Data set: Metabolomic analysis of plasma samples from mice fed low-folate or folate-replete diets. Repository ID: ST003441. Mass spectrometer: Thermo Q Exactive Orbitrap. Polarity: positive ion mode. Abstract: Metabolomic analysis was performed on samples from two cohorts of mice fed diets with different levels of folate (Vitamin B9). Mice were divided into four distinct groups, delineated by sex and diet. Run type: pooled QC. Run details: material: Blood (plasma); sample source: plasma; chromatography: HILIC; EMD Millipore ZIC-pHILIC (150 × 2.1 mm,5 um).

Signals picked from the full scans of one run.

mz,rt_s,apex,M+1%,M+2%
784.735,1077,5.3e5,-,-
870.701,1077,5.0e5,-,-
968.775,1077,5.0e5,-,-
464.857,1077,4.5e5,-,-
727.819,1077,4.3e5,-,-
694.846,1077,3.8e5,-,-
615.311,1077,3.6e5,80,-
864.782,1077,3.5e5,-,-
236.073,1077,3.1e5,-,-
866.727,1077,3.0e5,-,-
436.357,1077,2.8e5,-,-
778.828,1077,2.7e5,-,-
666.320,1077,2.4e5,-,-
248.931,1077,2.4e5,-,-
679.270,1077,1.9e5,-,-
136.022,1077,1.8e5,-,-
644.339,1077,1.7e5,-,-
590.856,1077,1.7e5,-,-
753.745,1077,1.5e5,-,-
77.642,1077,1.1e5,-,-
413.860,1078,1.0e6,-,-
742.756,1078,1.0e6,-,-
497.855,1078,9.9e5,-,-
550.838,1078,9.7e5,-,-
634.819,1078,7.7e5,-,-
665.819,1078,7.0e5,-,-
791.791,1078,5.7e5,-,-
667.792,1078,5.5e5,-,-
559.855,1078,4.9e5,-,-
780.800,1078,4.7e5,-,-
360.878,1078,4.2e5,-,-
769.809,1078,4.1e5,-,-
447.347,1078,3.8e5,-,-
751.772,1078,3.8e5,-,-
855.765,1078,3.7e5,-,-
455.864,1078,3.4e5,-,-
793.763,1078,3.3e5,-,-
762.764,1078,3.0e5,-,-
169.980,1078,3.0e5,-,-
582.339,1078,2.4e5,60,-
504.849,1078,2.4e5,-,-
939.748,1078,2.2e5,-,-
943.687,1078,2.1e5,-,-
689.773,1078,2.0e5,-,-
317.916,1078,1.9e5,-,-
593.331,1078,1.9e5,-,-
773.754,1078,1.8e5,-,-
542.322,1078,1.8e5,94,-
624.329,1078,1.6e5,-,-
520.340,1078,1.5e5,-,-
732.255,1078,1.5e5,-,-
707.810,1079,7.1e5,-,-
179.065,1079,5.6e5,-,-
731.751,1079,5.4e5,-,-
729.792,1079,4.7e5,-,-
811.801,1079,4.5e5,-,-
709.783,1079,4.4e5,-,-
895.784,1079,4.0e5,-,-
837.721,1079,2.9e5,-,-
848.717,1079,2.9e5,-,-
340.865,1079,2.5e5,-,-
712.257,1079,2.2e5,-,-
677.812,1079,2.1e5,-,-
140.972,1079,2.0e5,-,-
234.825,1079,2.0e5,-,-
316.920,1079,1.3e5,-,-
678.768,1080,7.2e5,-,-
84.963,1080,3.8e5,-,-
425.867,1080,3.8e5,-,-
835.755,1080,2.8e5,-,-
717.831,1080,2.2e5,-,-
937.775,1080,2.1e5,-,-
976.665,1080,2.0e5,-,-
595.302,1080,1.5e5,-,-
286.928,1080,1.4e5,-,-
84.044,1080,1.1e5,-,-
970.745,1082,2.3e5,-,-
500.329,1082,1.8e5,-,-
315.906,1082,1.8e5,-,-
285.030,1082,1.1e5,-,-
128.961,1083,7.4e5,-,-
128.964,1083,4.2e5,-,-
128.942,1083,4.1e5,-,-
910.721,1083,2.3e5,-,-
213.036,1083,1.9e5,-,-
128.913,1084,9.3e5,-,-
73.065,1085,9.2e5,-,-
125.107,1085,1.2e5,-,-
256.059,1086,3.6e5,-,-
180.964,1087,2.0e5,-,-
100.076,1087,1.5e5,-,-
296.051,1089,5.3e5,-,-
103.955,1089,1.5e5,-,-
362.023,1089,1.4e5,-,-
163.133,1089,9.8e4,-,-
84.911,1090,9.0e4,-,-
218.944,1091,1.7e5,-,-
324.908,1093,9.0e5,-,-
470.864,1093,3.0e5,-,-
408.890,1093,1.1e5,-,-
190.050,1093,9.0e4,-,-
430.872,1094,4.3e5,-,-
642.800,1094,1.9e5,-,-
620.819,1096,9.3e4,-,-
364.900,1097,5.3e5,-,-
192.965,1097,4.9e5,-,-
228.007,1097,4.2e5,-,-
152.972,1097,3.1e5,-,-
536.837,1097,2.7e5,-,-
576.828,1097,1.3e5,-,-
182.949,1097,1.0e5,-,-
257.935,1097,9.7e4,-,-
323.907,1097,8.0e4,-,-
250.892,1098,8.8e5,-,-
348.927,1098,1.8e5,-,-
308.934,1098,1.6e5,-,-
111.979,1098,1.3e5,-,-
520.863,1098,1.2e5,-,-
626.828,1098,1.2e5,-,-
454.891,1098,1.1e5,-,-
674.746,1098,1.1e5,-,-
290.884,1099,8.4e5,-,-
396.848,1099,3.6e5,-,-
502.813,1099,1.8e5,-,-
414.898,1099,1.6e5,-,-
334.874,1099,8.4e4,-,-
356.856,1100,4.7e5,-,-
184.920,1100,4.0e5,-,-
242.963,1100,2.8e5,-,-
462.820,1100,2.7e5,-,-
568.784,1100,1.6e5,-,-
138.919,1100,1.4e5,-,-
418.856,1100,9.9e4,-,-
518.787,1102,1.2e5,-,-
608.777,1102,7.9e4,-,-
584.758,1103,9.9e4,-,-
412.822,1104,2.4e5,-,-
224.913,1104,2.1e5,-,-
478.794,1104,1.9e5,-,-
97.006,1104,1.1e5,-,-
600.732,1104,1.0e5,-,-
292.882,1104,9.3e4,-,-
80.954,1104,7.9e4,-,-
78.956,1105,9.8e5,-,-
266.866,1105,5.7e5,-,-
332.162,1105,1.1e5,-,-
89.068,1105,8.8e4,-,-
372.830,1106,3.8e5,-,-
308.856,1106,1.3e5,-,-
127.953,1106,1.2e5,-,-
390.801,1106,9.0e4,-,-
534.761,1106,8.8e4,-,-
282.839,1108,6.6e5,-,-
306.858,1108,5.5e5,-,-
322.832,1108,4.6e5,-,-
200.894,1108,3.7e5,-,-
388.804,1108,3.2e5,-,-
216.868,1108,2.2e5,-,-
428.796,1108,2.2e5,-,-
218.103,1108,1.8e5,-,-
494.768,1108,1.8e5,-,-
284.837,1108,1.2e5,-,-
143.927,1108,1.2e5,-,-
240.886,1108,1.0e5,-,-
130.952,1108,9.0e4,-,-
180.871,1108,8.2e4,-,-
444.770,1109,1.5e5,-,-
210.089,1109,1.3e5,-,-
268.864,1109,9.3e4,-,-
374.827,1109,9.1e4,-,-
96.928,1110,3.6e5,-,-
288.007,1110,1.2e5,-,-
526.716,1110,1.2e5,-,-
198.923,1111,6.3e5,-,-
298.813,1111,3.8e5,-,-
510.742,1111,1.5e5,-,-
354.780,1111,1.2e5,-,-
324.830,1111,1.2e5,-,-
300.811,1111,1.2e5,-,-
616.705,1111,9.2e4,-,-
340.804,1111,8.9e4,-,-
118.086,1112,9.0e5,-,-
338.806,1112,2.8e5,-,-
404.777,1112,2.3e5,-,-
229.120,1112,1.2e5,-,-
460.744,1112,9.7e4,-,-
314.787,1112,8.9e4,-,-
200.921,1112,8.6e4,-,-
550.735,1112,7.8e4,-,-
160.967,1114,1.0e5,-,-
420.751,1114,1.0e5,-,-
232.040,1114,1.0e5,-,-
429.240,1114,1.0e5,-,-
277.095,1114,9.4e4,-,-
457.271,1120,9.5e4,-,-
421.173,1126,3.4e5,21,-
109.101,1126,1.7e5,-,-
171.138,1131,9.7e4,-,-
673.229,1132,9.0e4,-,-
163.075,1132,8.8e4,-,-
130.159,1132,7.8e4,-,-
250.892,1134,4.6e5,-,-
234.918,1134,3.8e5,-,-
124.087,1136,5.8e5,-,-
123.055,1136,1.2e5,-,-
144.066,1136,8.2e4,-,-
212.177,1137,1.1e5,-,-
212.016,1138,1.1e5,-,-
168.069,1142,4.4e5,-,-
212.081,1142,1.1e5,-,-
173.117,1142,1.0e5,-,-
166.975,1149,1.1e5,-,-
155.107,1150,2.8e5,-,-
126.103,1153,2.4e5,-,-
212.013,1153,1.3e5,-,-
175.119,1154,3.7e5,-,-
74.060,1154,1.2e5,-,-
138.055,1155,8.1e4,-,-
276.196,1156,3.2e5,-,-
194.118,1156,2.2e5,-,-
212.176,1156,1.3e5,-,-
142.086,1156,8.7e4,-,-
296.051,1156,8.2e4,-,-
226.937,1156,8.0e4,-,-
233.915,1160,2.0e5,-,-
268.893,1161,8.3e4,-,-
145.986,1164,8.0e4,-,-
235.913,1165,1.8e5,-,-
152.047,1170,2.9e5,-,-
327.008,1170,2.0e5,-,-
173.137,1170,1.0e5,-,-
212.112,1170,8.3e4,-,-
104.071,1171,3.1e5,-,-
213.095,1171,2.0e5,-,-
365.207,1171,1.7e5,-,-
74.096,1172,1.1e5,-,-
164.930,1172,9.1e4,-,-
172.133,1173,7.0e5,-,-
212.106,1173,3.3e5,-,-
121.966,1173,1.9e5,-,-
212.033,1174,1.7e5,-,-
186.124,1174,1.3e5,-,-
438.841,1176,1.2e5,-,-
128.071,1177,8.7e4,-,-
215.094,1178,1.5e5,-,-
149.060,1178,8.7e4,-,-
217.107,1178,8.4e4,-,-
400.244,1179,1.4e5,-,-
123.964,1179,1.1e5,-,-
165.088,1179,8.6e4,-,-
406.202,1179,7.9e4,-,-
241.155,1181,1.7e5,-,-
261.121,1181,9.5e4,-,-
239.139,1182,4.8e5,-,-
383.217,1182,2.8e5,-,-
193.134,1182,1.3e5,-,-
209.069,1182,1.0e5,-,-
304.899,1182,8.7e4,-,-
329.005,1183,2.0e5,-,-
202.922,1183,1.8e5,-,-
186.944,1183,1.3e5,-,-
212.081,1184,1.3e5,-,-
205.086,1187,1.2e5,-,-
218.949,1187,7.8e4,-,-
212.012,1188,1.4e5,-,-
257.149,1188,1.2e5,-,-
120.024,1188,1.2e5,-,-
162.929,1188,1.1e5,-,-
198.001,1189,1.6e5,-,-
212.103,1190,2.7e5,-,-
296.926,1190,1.6e5,-,-
154.044,1192,1.2e5,-,-
212.081,1192,9.9e4,-,-
113.071,1192,9.8e4,-,-
405.199,1193,2.9e5,-,-
172.116,1193,1.3e5,-,-
197.017,1193,1.0e5,-,-
274.932,1193,1.0e5,-,-
273.960,1193,8.9e4,-,-
112.087,1194,7.0e5,-,-
90.091,1194,3.4e5,-,-
214.099,1194,3.3e5,-,-
212.087,1194,3.3e5,-,-
123.040,1194,1.8e5,-,-
274.944,1194,1.6e5,-,-
111.055,1194,1.4e5,-,-
86.060,1194,1.3e5,-,-
119.040,1194,1.2e5,-,-
212.175,1195,1.3e5,-,-
445.165,1196,3.8e5,17,-
233.968,1196,1.5e5,-,-
219.174,1196,1.0e5,-,-
88.076,1198,7.1e5,-,-
374.903,1198,3.1e5,23,11
143.040,1198,2.4e5,-,-
351.937,1198,1.9e5,-,-
212.109,1198,1.5e5,-,-
452.881,1198,1.3e5,-,-
297.960,1198,1.2e5,-,-
97.991,1198,1.1e5,-,-
235.080,1199,5.0e5,-,-
212.085,1199,3.2e5,-,-
256.984,1199,8.4e4,-,-
1062.892,1628,1.0e5,-,-
1079.424,1630,8.5e4,-,-
1089.277,1630,9.9e4,-,-
1080.863,1636,8.8e4,-,-
1091.662,1637,9.5e4,-,-
1089.784,1644,9.2e4,-,-
1081.106,1648,8.1e4,-,-
1008.448,1649,8.5e4,-,-
1098.397,1649,8.3e4,-,-
1097.779,1649,7.9e4,-,-
1094.281,1649,7.8e4,-,-
1089.781,1650,1.9e5,-,-
1094.402,1650,1.4e5,21,-
1045.577,1650,8.5e4,-,-
1086.424,1650,1.1e5,-,-
1092.282,1650,1.0e5,-,-
1067.483,1650,8.5e4,-,-
1048.677,1651,1.0e5,-,-
1091.661,1651,2.4e5,-,-
1092.034,1651,1.6e5,-,-
1091.784,1651,2.1e5,-,-
1089.656,1651,2.3e5,-,-
1091.905,1651,2.0e5,-,-
1032.046,1651,1.3e5,-,-
1084.591,1651,7.8e4,67,-
1060.954,1652,1.0e5,-,-
1038.269,1652,9.5e4,-,-
1093.906,1652,8.6e4,103,-
1091.158,1652,1.1e5,-,-
1088.903,1652,8.3e4,-,-
1040.813,1652,8.1e4,-,-
1089.532,1652,2.8e5,-,-
1023.046,1652,8.7e4,-,-
1092.656,1653,1.2e5,61,-
1091.281,1653,1.1e5,-,-
1080.907,1653,1.1e5,-,-
1089.406,1653,1.7e5,99,-
1041.944,1653,8.1e4,-,-
1075.050,1653,7.9e4,-,-
1090.033,1653,1.6e5,-,-
1085.000,1653,1.2e5,-,-
1094.779,1653,8.7e4,-,-
1078.787,1653,8.0e4,-,-
1092.785,1654,1.1e5,-,-
1098.446,1654,9.8e4,-,-
1045.018,1654,1.0e5,-,-
1085.435,1654,8.0e4,-,-
1032.769,1654,7.8e4,-,-
1012.990,1654,7.8e4,-,-
1082.591,1654,9.5e4,-,-
1087.712,1654,1.2e5,-,-
1093.777,1654,8.0e4,-,-
1091.534,1655,1.7e5,-,-
1097.265,1655,9.3e4,-,-
1067.549,1655,8.8e4,-,-
1088.732,1655,8.6e4,-,-
1047.406,1655,1.0e5,-,-
1090.792,1655,1.0e5,-,-
1091.410,1655,1.6e5,-,-
1048.905,1656,1.3e5,-,-
1089.156,1656,1.2e5,-,-
1092.533,1657,1.1e5,-,-
1045.940,1657,1.0e5,-,-
1043.896,1657,9.8e4,-,-
1043.347,1657,9.7e4,-,-
1042.012,1657,9.3e4,-,-
1084.270,1657,8.4e4,-,-
1074.825,1657,8.2e4,-,-
1064.606,1657,7.8e4,-,-
1092.157,1657,1.6e5,-,-
1043.211,1657,8.8e4,-,-
1057.810,1657,7.9e4,-,-
1060.200,1657,7.8e4,-,-
1061.774,1657,9.3e4,-,-
1060.934,1657,8.5e4,-,-
1062.110,1657,8.1e4,-,-
1089.282,1658,1.8e5,-,-
1029.285,1658,9.1e4,-,-
1052.028,1658,1.0e5,-,-
1090.466,1658,8.1e4,-,-
1087.286,1658,7.9e4,-,-
1027.033,1659,7.9e4,-,-
1099.033,1659,8.8e4,-,-
1092.403,1659,1.2e5,-,-
1072.070,1659,9.2e4,-,-
1061.853,1659,8.8e4,-,-
1047.677,1660,7.8e4,-,-
1034.013,1661,8.3e4,-,-
1091.284,1661,8.9e4,-,-
1089.659,1663,9.4e4,-,-
1092.156,1664,9.2e4,-,-
1070.694,1664,8.3e4,-,-
1035.057,1665,8.2e4,-,-
